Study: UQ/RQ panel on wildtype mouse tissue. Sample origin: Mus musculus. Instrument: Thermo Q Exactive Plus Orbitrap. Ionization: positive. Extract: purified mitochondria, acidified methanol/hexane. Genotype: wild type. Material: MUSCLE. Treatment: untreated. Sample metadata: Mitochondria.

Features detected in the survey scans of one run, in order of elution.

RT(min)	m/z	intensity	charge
0.05	722.501	1.4e4	-
0.08	834.617	1.6e4	-
0.09	628.526	1.4e4	-
0.10	752.549	1.3e4	-
0.12	768.572	1.3e4	-
0.12	814.700	1.5e4	-
0.13	628.536	1.2e4	-
0.15	787.599	2.0e4	-
0.16	722.506	1.4e4	-
0.16	834.617	1.5e4	-
0.17	628.535	1.3e4	-
0.19	768.566	1.4e4	-
0.20	782.572	2.0e4	-
0.22	768.568	1.3e4	-
0.23	752.535	1.4e4	-
0.25	628.539	1.3e4	-
0.30	718.569	1.2e4	-
0.31	752.543	1.3e4	-
0.32	834.615	1.4e4	-
0.34	746.581	1.8e4	-
0.34	814.698	1.5e4	-
0.35	768.572	1.7e4	-
0.35	628.533	1.5e4	-
0.36	816.711	1.7e4	-
0.36	752.538	1.2e4	-
0.37	718.565	1.3e4	-
0.38	659.588	1.6e4	3
0.38	681.765	1.9e4	-
0.38	630.400	1.9e4	-
0.38	674.424	1.4e4	-
0.38	743.867	1.3e4	-
0.38	699.844	2.2e4	-
0.38	637.572	2.0e4	3
0.38	630.233	1.9e4	3
0.38	622.895	1.9e4	3
0.38	717.655	1.7e4	-
0.38	691.432	1.6e4	-
0.38	674.260	1.5e4	3
0.38	688.768	1.4e4	3
0.38	717.448	1.4e4	-
0.38	615.566	1.3e4	-
0.38	681.598	1.2e4	3
0.38	682.428	2.6e4	-
0.38	652.245	1.8e4	2
0.38	700.041	1.8e4	-
0.38	673.624	1.7e4	-
0.38	682.229	1.7e4	-
0.38	645.075	1.7e4	-
0.38	717.251	1.6e4	-
0.38	666.920	1.5e4	3
0.38	691.035	1.4e4	-
0.39	708.846	2.2e4	-
0.39	608.388	2.0e4	-
0.39	664.618	2.0e4	-
0.39	644.909	1.7e4	3
0.39	665.019	1.6e4	-
0.39	726.257	1.5e4	-
0.39	615.724	1.4e4	-
0.39	647.410	1.3e4	-
0.39	752.673	1.3e4	-
0.39	637.405	1.3e4	3
0.39	735.265	1.9e4	-
0.39	655.816	1.6e4	-
0.39	691.237	2.2e4	-
0.39	638.403	1.5e4	-
0.39	664.821	1.5e4	-
0.39	708.646	1.4e4	-
0.39	700.242	1.3e4	-
0.39	620.592	1.5e4	-
0.39	629.399	1.4e4	-
0.39	647.213	1.3e4	-
0.39	628.527	1.3e4	-
0.40	691.040	1.8e4	-
0.40	733.555	1.8e4	-
0.40	647.010	1.5e4	-
0.40	665.469	1.4e4	-
0.40	638.210	1.5e4	-
0.44	695.426	1.3e4	-
0.44	716.434	2.6e4	2
0.44	738.434	2.2e4	-
0.44	650.395	4.0e4	1
0.44	628.387	4.9e4	2
0.44	672.411	3.7e4	2
0.44	606.370	3.6e4	2
0.45	738.952	2.0e4	-
0.45	760.465	1.5e4	-
0.45	694.422	3.4e4	2
0.45	769.192	1.5e4	-
0.45	723.190	1.4e4	-
0.45	709.210	1.3e4	-
0.45	685.212	2.5e4	-
0.45	673.418	1.6e4	-
0.45	691.233	1.3e4	-
0.46	823.137	1.3e4	-
0.46	621.399	1.3e4	-
0.46	887.574	1.5e4	-
0.47	765.181	3.9e4	-
0.47	747.501	1.5e4	-
0.47	629.391	1.5e4	-
0.47	744.577	1.4e4	-
0.47	870.702	1.6e4	-
0.47	731.579	1.4e4	-
0.47	689.209	3.2e4	-
0.47	628.516	2.6e4	-
0.47	776.565	2.4e4	1
0.47	817.461	2.3e4	1
0.47	806.579	2.0e4	1
0.47	767.177	1.8e4	-
0.47	672.526	1.8e4	1
0.47	714.214	1.7e4	-
0.47	742.546	1.7e4	1
0.47	731.181	1.6e4	-
0.47	616.465	1.5e4	-
0.47	643.405	1.4e4	1
0.47	707.221	5.4e4	1
0.47	620.443	4.0e4	-
0.47	814.541	3.6e4	1
0.47	954.791	3.2e4	1
0.47	808.589	2.6e4	1
0.47	816.712	2.5e4	-
0.47	926.759	2.5e4	1
0.47	814.698	2.4e4	-
0.47	650.897	2.3e4	-
0.47	718.566	2.0e4	-
0.47	858.708	2.0e4	1
0.47	785.594	1.8e4	-
0.47	844.698	1.8e4	-
0.47	688.529	1.7e4	-
0.47	614.486	1.7e4	1
0.47	641.369	1.5e4	-
0.47	724.536	1.5e4	-
0.48	810.597	5.1e4	1
0.48	750.542	4.2e4	1
0.48	789.632	3.9e4	-
0.48	756.557	3.8e4	1
0.48	813.531	3.7e4	-
0.48	733.559	3.6e4	-
0.48	730.574	3.1e4	-
0.48	746.582	3.0e4	-
0.48	752.550	2.7e4	-
0.48	768.570	2.6e4	-
0.48	603.534	2.5e4	-
0.48	846.618	2.5e4	-
0.48	767.554	2.4e4	-
0.48	644.499	2.3e4	1
0.48	749.530	2.3e4	-
0.48	780.582	2.1e4	1
0.48	623.504	2.0e4	-
0.48	635.471	1.7e4	-
0.48	744.586	1.7e4	1
0.48	819.608	1.7e4	1
0.48	739.158	1.6e4	-
0.48	702.537	1.6e4	1
0.48	607.376	1.3e4	-
0.48	782.581	4.0e4	1
0.48	708.504	3.7e4	1
0.48	834.607	3.3e4	1
0.48	678.480	2.9e4	-
0.48	722.503	2.5e4	1
0.48	736.433	2.4e4	1
0.48	886.762	2.3e4	1
0.48	841.569	1.7e4	1
0.48	610.626	1.7e4	1
0.48	651.534	1.6e4	-
0.48	716.547	1.5e4	-
0.48	658.512	1.4e4	-
0.48	686.540	1.4e4	-
0.48	754.557	1.3e4	-
0.48	952.769	1.2e4	1
0.48	604.350	3.6e4	1
0.48	740.451	3.4e4	-
0.48	600.231	1.9e4	1
0.48	600.464	1.8e4	-
0.48	679.507	1.8e4	-
0.48	748.270	1.7e4	-
0.48	642.518	1.5e4	-
0.48	625.519	1.4e4	1
0.48	914.761	1.3e4	-
0.48	648.380	3.4e4	1
0.48	692.407	2.9e4	-
0.48	796.530	1.3e4	1
0.51	625.186	1.4e4	-
0.51	603.205	4.1e4	1
0.51	797.216	2.5e4	-
0.51	803.230	1.6e4	-
0.51	611.071	1.5e4	-
0.51	775.234	1.5e4	-
0.51	613.068	1.3e4	1
0.53	747.504	1.3e4	-
0.53	814.686	1.2e4	-
0.56	608.240	1.5e4	1
0.63	816.714	1.5e4	-
0.63	834.615	1.5e4	1
0.63	718.571	1.2e4	-
0.63	768.567	1.3e4	-
0.64	750.539	2.0e4	-
0.64	763.995	1.3e4	-
0.64	846.620	1.5e4	-
0.64	741.477	1.6e4	2
0.64	720.572	1.6e4	-
0.64	752.539	1.3e4	1
0.65	697.454	2.0e4	-
0.65	767.552	1.3e4	-
0.65	776.565	1.2e4	-
0.65	789.635	2.3e4	-
0.65	719.462	1.4e4	2
0.65	675.439	1.4e4	2
0.66	748.518	1.6e4	-
0.66	768.577	1.3e4	-
0.67	616.466	2.3e4	1
0.67	954.789	1.4e4	-
0.67	749.533	1.5e4	-
0.67	653.428	1.5e4	2
0.67	838.548	1.8e4	-
0.68	846.620	1.6e4	-
0.68	746.583	1.6e4	-
0.69	674.507	1.3e4	1
0.69	718.564	1.3e4	-
0.70	816.698	1.4e4	-
0.71	813.538	1.8e4	-
0.71	834.241	1.7e4	-
0.71	887.568	1.5e4	-
0.72	765.544	1.9e4	-
0.72	684.203	4.5e4	-
0.72	752.525	1.5e4	-
0.73	759.223	3.0e4	-
0.73	628.537	1.6e4	-
0.73	747.521	1.3e4	-
0.73	692.521	1.2e4	-
0.74	627.536	3.5e4	-
0.74	904.590	2.3e4	1
0.74	789.630	2.0e4	-
0.74	768.569	1.4e4	-
0.74	833.432	2.2e4	-
0.75	761.219	1.5e4	-
0.76	846.614	1.4e4	-
0.77	752.537	1.2e4	-
0.78	776.562	1.2e4	-
0.78	722.500	1.6e4	-
0.78	748.519	1.8e4	-
0.79	768.572	1.6e4	-
0.81	704.520	1.2e4	-
0.81	628.543	1.7e4	-
0.81	846.619	1.6e4	-
0.83	787.595	2.2e4	-
0.83	660.493	1.3e4	-
0.83	816.700	1.5e4	-
0.83	884.595	2.8e4	-
0.84	813.538	1.9e4	-
0.84	885.596	1.5e4	-
0.84	616.465	2.0e4	-
0.84	746.579	1.5e4	-
0.85	816.706	1.5e4	-
0.85	718.563	1.3e4	-
0.85	634.455	1.8e4	-
0.86	902.754	1.4e4	-
0.87	834.609	1.8e4	-
0.87	746.579	1.4e4	-
0.88	789.619	2.0e4	-
0.88	718.552	1.4e4	-
0.88	730.572	1.6e4	-
0.89	789.468	4.5e4	-
0.89	838.545	2.1e4	-
0.89	798.564	2.0e4	-
0.89	688.583	1.6e4	-
0.89	619.517	1.3e4	1
0.89	628.539	1.9e4	-
0.90	813.537	2.0e4	-
0.91	746.544	1.3e4	-
0.92	901.747	1.7e4	-
0.92	747.503	1.7e4	-
0.92	795.564	1.4e4	-
0.92	748.517	1.3e4	-
0.94	722.485	1.5e4	-
0.94	814.686	1.7e4	-
0.95	816.707	1.8e4	-
0.95	751.541	1.2e4	-
0.95	718.566	1.4e4	-
0.96	846.616	1.8e4	-
0.97	658.480	1.7e4	-
0.97	776.567	1.9e4	1
0.97	746.586	1.3e4	-
0.99	688.521	3.4e4	-
0.99	733.559	2.6e4	-
0.99	767.549	1.9e4	-
1.00	689.525	1.6e4	-
1.00	614.448	1.7e4	-
1.01	752.535	1.4e4	-
1.02	722.502	3.2e4	1
1.02	730.577	1.5e4	-
1.02	816.701	1.4e4	-
1.03	834.614	2.0e4	-
1.03	749.534	1.3e4	-
1.03	718.567	1.5e4	-
1.04	720.562	2.2e4	-
1.04	678.480	3.3e4	1
1.04	730.571	1.5e4	-
1.04	709.510	1.5e4	-
1.06	838.545	1.8e4	-
1.07	634.454	3.7e4	-
1.07	748.518	1.6e4	-
1.08	887.567	1.5e4	-
1.08	635.459	1.5e4	-
1.08	837.541	2.3e4	-
1.10	746.573	2.6e4	-
1.12	811.603	1.5e4	-
1.13	904.585	1.5e4	-
1.13	702.537	4.5e4	1
1.13	748.535	1.3e4	-
1.14	846.623	1.4e4	-
1.14	687.200	1.4e4	-
1.16	795.559	1.4e4	-
1.19	787.615	2.0e4	-
1.20	709.510	1.5e4	-
1.20	787.596	1.9e4	-
1.21	816.709	1.6e4	-
1.21	747.507	1.3e4	-
1.21	652.537	1.4e4	-
1.22	616.482	1.5e4	-
1.23	752.540	1.4e4	1
1.24	628.540	1.6e4	-
1.26	730.571	1.8e4	-
1.27	628.530	1.5e4	-
1.28	795.564	1.8e4	-
1.28	752.548	1.5e4	-
1.29	748.517	1.4e4	-
1.30	834.242	1.9e4	-
1.32	769.572	1.4e4	-
1.35	750.538	1.5e4	-
1.36	672.527	4.3e4	1
1.36	789.633	2.4e4	-
1.36	813.537	2.0e4	-
1.37	814.543	4.2e4	-
1.37	716.553	2.8e4	1
1.37	816.700	1.7e4	-
1.37	769.564	1.4e4	-
1.39	651.535	2.4e4	-
1.40	816.700	1.6e4	1
1.40	685.205	3.2e4	-
1.42	652.538	1.3e4	-
1.42	752.540	1.4e4	-
1.43	815.545	2.1e4	-
1.43	752.546	1.4e4	-
1.48	672.525	1.3e4	-
1.49	767.553	1.3e4	-
1.49	610.185	2.5e4	-
1.49	795.557	1.3e4	-
1.51	818.596	2.8e4	1
1.51	795.565	1.6e4	-
1.51	752.534	1.3e4	-
1.53	816.709	1.6e4	-
1.53	628.529	1.4e4	-
1.54	816.712	1.3e4	-
1.56	774.598	1.8e4	-
1.57	628.539	1.6e4	1
1.57	846.617	1.9e4	-
1.58	816.698	1.6e4	-
1.58	811.601	1.4e4	-
1.59	718.548	2.6e4	-
1.59	752.539	1.3e4	-
1.61	730.571	2.5e4	-
1.61	748.515	1.3e4	-
1.61	628.539	1.5e4	-
1.61	731.580	1.2e4	-
1.62	838.544	1.8e4	-
1.63	816.701	1.6e4	1
1.63	808.599	1.3e4	-
1.63	628.527	1.4e4	-
1.66	811.598	1.4e4	-
1.66	746.581	1.8e4	-
1.67	686.542	2.3e4	-
1.68	628.536	1.3e4	-
1.68	628.522	1.3e4	-
1.69	811.591	1.5e4	-
1.69	749.533	1.3e4	-
1.69	651.535	1.9e4	-
1.69	747.509	1.4e4	-
1.70	904.589	1.7e4	-
1.70	795.561	1.4e4	-
1.71	722.503	1.5e4	-
1.73	752.539	1.5e4	-
1.73	816.712	1.5e4	-
1.73	628.527	1.3e4	-
1.74	642.516	2.7e4	1
1.75	722.507	1.6e4	-
1.75	636.324	1.8e4	1
1.76	709.510	1.5e4	-
1.76	746.584	1.7e4	-
1.78	628.528	1.4e4	-
1.79	811.597	1.5e4	-
1.79	628.538	1.4e4	-
1.79	813.537	2.0e4	-
1.79	834.237	1.4e4	-
1.79	808.590	1.2e4	1
1.81	854.575	1.5e4	2
1.83	752.532	1.4e4	-
1.84	769.565	3.5e4	1
1.86	628.523	1.5e4	-
1.89	628.535	1.4e4	-
1.91	813.537	1.9e4	-
